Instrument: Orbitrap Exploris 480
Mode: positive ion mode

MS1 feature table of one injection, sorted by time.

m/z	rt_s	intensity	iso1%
991.063	139	2.3e4	-
965.026	139	1.8e4	-
987.557	139	1.5e4	-
960.167	139	1.4e4	-
987.459	140	7.0e4	-
996.189	140	6.0e4	-
990.315	140	5.6e4	-
999.686	140	5.4e4	-
983.650	140	4.6e4	-
998.300	140	4.3e4	-
971.652	140	4.2e4	-
956.696	140	4.2e4	-
975.600	140	3.8e4	-
979.751	140	3.5e4	-
977.843	140	3.4e4	-
996.317	140	3.1e4	-
998.099	140	3.1e4	-
989.615	140	2.7e4	-
992.594	140	2.6e4	-
954.098	140	2.3e4	-
999.866	140	2.3e4	-
959.186	140	2.2e4	-
952.095	140	2.2e4	-
978.119	140	2.1e4	-
951.176	140	2.0e4	-
981.947	140	2.0e4	-
998.605	140	1.4e4	-
983.276	140	1.0e5	-
965.716	140	9.0e4	-
951.265	140	7.1e4	-
988.256	140	6.0e4	-
991.792	140	5.6e4	-
971.888	140	4.8e4	-
952.666	140	4.1e4	-
995.214	140	4.1e4	-
993.559	140	3.7e4	-
966.486	140	3.6e4	-
979.808	140	3.1e4	-
975.352	140	2.8e4	-
994.886	141	7.8e4	-
974.785	141	5.3e4	-
952.355	141	5.0e4	-
951.708	141	4.6e4	-
979.689	141	4.2e4	-
951.352	141	4.1e4	-
967.927	141	3.1e4	-
990.260	141	3.1e4	-
996.842	141	3.0e4	-
987.654	141	2.6e4	-
952.007	141	2.5e4	-
969.558	141	2.2e4	-
976.659	141	1.6e4	-
965.100	141	1.4e4	125
1008.585	143	2.7e4	-
1024.449	143	1.8e4	-
1016.669	143	1.8e4	-
1047.710	143	1.7e4	-
1041.961	143	1.5e4	-
1017.212	143	1.4e4	-
1009.140	143	8.8e3	-
1033.805	143	8.6e3	-
1010.053	143	8.3e3	-
1015.281	143	8.3e3	-
1021.106	143	5.4e3	-
1007.898	144	4.5e4	-
1048.643	144	3.2e4	-
1009.474	144	2.8e4	-
1048.228	144	2.6e4	-
1005.605	144	2.4e4	-
1042.730	144	2.2e4	-
1037.879	144	2.2e4	-
1024.519	144	2.2e4	-
1003.450	144	2.0e4	-
1033.314	144	1.8e4	-
1027.196	144	1.6e4	-
1044.564	144	1.6e4	-
1001.543	144	1.6e4	-
1002.761	144	1.5e4	-
1038.502	144	1.4e4	-
1014.060	144	1.4e4	-
1027.950	144	1.2e4	94
1036.625	144	1.2e4	-
1000.100	144	6.2e3	-
1012.468	145	4.2e4	-
1008.734	145	3.9e4	-
1006.968	145	3.6e4	63
1020.215	145	3.5e4	-
1035.396	145	3.3e4	-
1007.718	145	2.5e4	-
1005.522	145	2.4e4	-
1033.735	145	2.4e4	-
1025.945	145	2.4e4	-
1031.304	145	2.3e4	-
1006.889	145	1.9e4	-
1033.633	145	1.9e4	50
1029.371	145	1.9e4	-
1041.484	145	1.7e4	-
1022.209	145	1.6e4	-
1004.621	145	1.5e4	-
1041.571	145	1.5e4	-
1005.706	145	1.5e4	-
1033.917	145	1.5e4	-
1009.202	145	1.4e4	-
1028.551	145	1.3e4	-
1031.898	145	1.3e4	-
1034.244	145	1.2e4	-
1018.281	145	1.2e4	-
1007.147	145	1.2e4	-
1049.012	145	1.2e4	-
1013.206	145	1.1e4	-
1008.191	145	1.1e4	-
1004.855	145	1.1e4	-
1031.508	145	9.3e3	-
1023.580	145	8.1e3	-
1022.847	145	5.9e3	-
1010.232	145	5.8e3	-
1009.912	145	8.1e4	-
1020.415	145	4.5e4	-
1017.960	145	3.4e4	-
1019.899	145	3.3e4	-
1014.940	145	3.0e4	-
1021.600	145	3.0e4	171
1024.228	145	2.8e4	-
1036.185	145	2.3e4	-
1049.945	145	2.1e4	-
1021.744	145	1.7e4	-
1034.923	145	1.6e4	-
1026.231	145	1.5e4	140
1010.542	145	1.4e4	-
1023.334	145	1.2e4	-
1037.587	145	1.2e4	-
1019.096	145	1.1e4	84
1018.831	145	7.7e3	-
1031.088	145	7.6e3	-
1027.329	146	5.0e4	-
1037.762	146	4.7e4	99
1015.665	146	3.8e4	-
1027.560	146	3.1e4	-
1037.944	146	2.9e4	81
1025.879	146	2.5e4	-
1029.722	146	2.3e4	-
1017.725	146	2.0e4	-
1022.988	146	1.9e4	68
1045.481	146	1.6e4	-
1044.083	146	1.5e4	72
1025.395	146	1.5e4	-
1022.599	146	1.4e4	-
1000.870	146	1.3e4	-
1044.221	146	1.3e4	-
1013.750	146	1.2e4	132
1027.459	146	1.1e4	-
1010.802	146	1.1e4	-
1044.481	146	1.0e4	-
1008.843	146	8.1e3	-
1015.220	146	7.9e3	-
1017.472	146	5.5e3	-
1011.385	147	6.4e4	-
1031.730	147	6.2e4	77
1002.945	147	4.3e4	-
1032.374	147	3.9e4	-
1035.931	147	3.5e4	-
1017.410	147	3.3e4	-
1003.336	147	3.2e4	55
1047.821	147	3.1e4	-
1005.619	147	2.8e4	-
1029.311	147	2.5e4	-
1013.468	147	2.3e4	90
1013.875	147	2.3e4	-
1008.136	147	1.8e4	-
1027.892	147	1.7e4	74
1015.531	147	1.6e4	-
1048.712	147	1.5e4	82
1035.317	147	1.4e4	-
1030.746	147	1.4e4	-
1035.866	147	1.3e4	-
1010.128	147	1.2e4	-
1029.087	147	1.0e4	-
1020.340	147	9.1e3	-
1015.065	147	8.6e3	-
1008.787	147	8.4e3	-
1044.747	147	8.4e3	130
1003.110	147	7.3e3	-
1018.895	147	7.1e3	-
1014.388	148	1.1e5	-
1001.232	148	8.5e4	-
1024.113	148	7.0e4	37
1008.469	148	5.4e4	-
1010.916	148	5.2e4	80
1046.418	148	4.4e4	44
1006.765	148	3.9e4	-
1032.988	148	3.1e4	-
1043.557	148	3.0e4	-
1031.375	148	2.9e4	-
1030.578	148	2.7e4	-
1040.959	148	2.4e4	-
1015.946	148	2.2e4	-
1005.880	148	2.1e4	-
1001.716	148	2.0e4	72
1016.230	148	1.9e4	-
1029.953	148	1.6e4	117
